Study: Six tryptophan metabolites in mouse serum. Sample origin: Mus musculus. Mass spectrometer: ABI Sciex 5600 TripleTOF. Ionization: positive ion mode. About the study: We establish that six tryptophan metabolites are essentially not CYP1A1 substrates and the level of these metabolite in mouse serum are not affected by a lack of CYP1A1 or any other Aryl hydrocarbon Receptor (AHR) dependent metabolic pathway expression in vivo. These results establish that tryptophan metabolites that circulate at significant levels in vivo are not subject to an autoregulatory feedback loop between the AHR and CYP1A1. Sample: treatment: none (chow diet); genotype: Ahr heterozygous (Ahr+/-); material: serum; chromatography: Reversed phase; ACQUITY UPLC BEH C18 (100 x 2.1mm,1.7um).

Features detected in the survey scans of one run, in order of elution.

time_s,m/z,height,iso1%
52,110.0079,6.6e3,-
60,158.9637,8.1e3,-
65,203.0525,1.7e5,-
65,383.1164,7.6e4,17
65,175.1190,1.6e3,-
67,132.0766,2.1e4,-
67,140.0682,3.2e3,-
67,365.1055,3.1e3,-
67,261.0113,2.7e3,-
67,127.0380,1.1e3,-
70,116.0704,5.7e3,-
70,138.0535,1.3e3,-
73,144.1018,2.7e4,-
73,175.1086,2.2e3,-
75,60.0442,3.1e3,-
78,689.2111,4.0e3,-
80,160.1327,4.0e4,-
83,361.1724,2.2e3,-
86,217.0688,2.0e4,-
88,79.0208,4.3e4,-
88,118.0859,2.8e4,-
88,63.9975,7.9e3,-
88,189.1235,2.0e3,-
91,215.0155,1.3e4,-
93,312.1122,5.5e3,-
93,267.0588,4.0e3,-
93,290.1336,3.5e3,-
93,245.0771,1.3e3,-
93,233.9810,1.0e3,-
96,130.0491,6.6e3,-
96,388.1102,2.5e3,-
96,345.1366,2.1e3,-
99,333.0862,5.4e4,-
99,248.1494,8.9e3,-
104,101.0228,4.6e3,-
104,141.0151,2.3e3,-
104,289.9713,1.7e3,-
104,162.9970,1.4e3,-
106,268.1035,1.5e3,-
109,231.0835,1.1e3,-
111,455.0894,3.1e3,21
111,251.0635,2.0e3,-
111,322.1065,1.2e3,-
119,137.0453,2.3e3,8
119,291.0704,2.2e3,13
124,132.1016,1.8e4,7
124,86.0960,1.0e4,7
127,386.1129,7.3e3,18
130,136.0387,1.4e3,-
130,175.0471,1.4e3,-
132,153.0651,2.6e3,8
137,155.0813,4.6e3,8
137,128.0703,3.5e3,-
137,109.0756,1.5e3,-
140,132.1017,3.0e4,7
140,86.0960,9.3e3,9
140,154.0835,1.0e3,-
145,160.0756,9.2e3,12
145,177.1017,1.0e3,-
150,339.1762,2.9e3,-
153,294.1556,2.4e4,17
153,276.1448,1.2e4,17
153,326.5896,2.5e3,29
153,316.1372,2.2e3,-
153,641.1549,2.1e3,-
153,652.1698,1.7e3,-
153,221.0926,1.6e3,-
153,155.0816,1.2e3,-
161,173.0784,7.3e3,-
163,340.1611,4.4e3,13
163,245.1496,2.5e3,-
163,367.1501,2.4e3,19
171,311.1251,9.7e3,-
171,247.1297,5.2e3,-
176,166.0863,6.4e4,-
176,120.0805,5.6e4,-
176,131.0491,2.7e3,-
176,188.0684,2.4e3,-
176,149.0600,2.0e3,-
176,107.0491,1.0e3,-
179,303.0720,1.7e3,-
179,240.1027,1.4e3,-
179,432.1708,1.3e3,-
184,373.1621,1.5e3,-
189,328.1395,6.7e3,16
189,310.1286,3.1e3,-
194,127.0727,1.2e3,-
200,297.1444,1.5e3,15
202,225.0734,1.5e3,-
205,220.1185,8.1e3,-
205,157.0971,1.3e3,-
207,217.1042,2.0e4,-
210,279.1339,1.3e3,-
215,232.1544,6.5e4,15
215,221.0924,3.6e3,-
215,165.0543,1.3e3,-
223,188.0703,8.5e4,-
223,205.0974,7.5e4,-
223,189.0739,2.2e4,-
223,146.0599,5.0e3,-
223,227.0795,3.5e3,-
238,413.1551,1.2e3,-
244,275.1105,5.2e3,-
244,239.0894,1.3e3,-
251,195.0811,1.3e4,11
254,231.1206,6.1e3,-
254,283.1270,1.1e3,-
257,227.0890,2.8e4,11
257,169.0858,8.9e3,-
257,151.0750,5.1e3,-
257,123.0800,4.3e3,7
257,245.0994,2.7e3,-
262,137.0591,1.3e3,-
262,155.0701,1.2e3,-
264,213.0730,5.4e3,-
264,173.0801,2.4e3,-
275,213.0732,1.9e3,-
275,173.0806,1.0e3,-
277,319.1369,5.1e3,-
280,225.0734,1.2e3,-
288,246.1701,5.1e3,13
290,275.1468,8.2e3,-
290,202.0476,3.6e3,12
293,289.1253,2.5e3,-
293,253.1043,2.1e3,-
295,211.0941,1.7e3,-
295,257.9807,1.4e3,15
298,125.1068,2.7e3,-
301,257.0991,1.4e3,15
301,217.1065,1.3e3,-
306,144.1015,3.6e3,-
306,269.1019,1.1e3,-
306,88.0386,1.0e3,-
308,255.0878,9.6e3,-
308,245.1359,2.2e3,11
311,209.0781,3.3e3,10
311,241.1051,1.2e3,-
316,227.0891,1.2e4,-
316,187.0964,6.0e3,10
319,114.0907,1.3e3,-
321,319.1729,1.5e4,15
321,297.1905,1.8e3,-
324,333.1522,3.1e3,-
324,241.1042,1.3e3,-
329,393.2097,8.5e3,-
329,194.0809,5.6e3,-
329,187.0962,2.6e3,-
334,209.0782,4.3e4,-
334,123.0798,5.0e3,8
334,169.0855,3.4e3,-
334,141.0903,2.9e3,-
334,151.0752,2.4e3,-
334,258.0187,1.6e3,-
334,95.0854,1.4e3,-
337,271.1153,4.6e3,-
339,289.1622,4.7e3,14
342,285.1308,1.1e4,-
342,227.1278,4.0e3,-
342,245.1384,2.4e3,-
342,316.0602,1.2e3,-
345,712.8309,1.4e4,-
347,820.8669,2.6e5,122
347,547.5811,5.9e4,-
347,847.3231,5.9e3,-
347,566.2213,5.5e3,-
347,237.0772,4.2e3,-
350,227.0892,3.0e3,-
350,377.1782,2.1e3,-
350,283.1152,1.5e3,-
358,253.1042,2.4e3,-
360,840.3725,6.0e3,-
360,416.2488,1.5e3,-
363,283.1151,1.7e3,13
368,333.1882,5.5e3,17
368,255.1196,1.7e3,-
370,407.2245,9.7e3,-
370,481.2619,3.7e3,-
370,412.2099,1.3e3,-
376,421.2044,1.9e3,-
378,241.1044,2.2e4,10
378,201.1120,1.1e4,10
378,178.0854,3.1e3,-
378,130.0645,1.2e3,-
381,188.0698,3.4e3,-
389,197.1171,2.4e3,-
389,255.1205,2.3e3,-
391,451.2503,8.8e3,-
391,377.2144,5.9e3,20
391,303.1777,1.3e3,-
391,355.2324,1.1e3,-
396,465.2307,1.3e3,-
396,391.1938,1.2e3,-
402,241.1044,5.2e4,12
402,313.0605,4.0e3,-
409,495.2761,4.5e3,25
412,421.2397,5.4e3,18
412,223.0935,4.5e3,-
412,299.1455,1.3e3,16
412,183.1006,1.2e3,-
414,54.0085,7.3e3,2
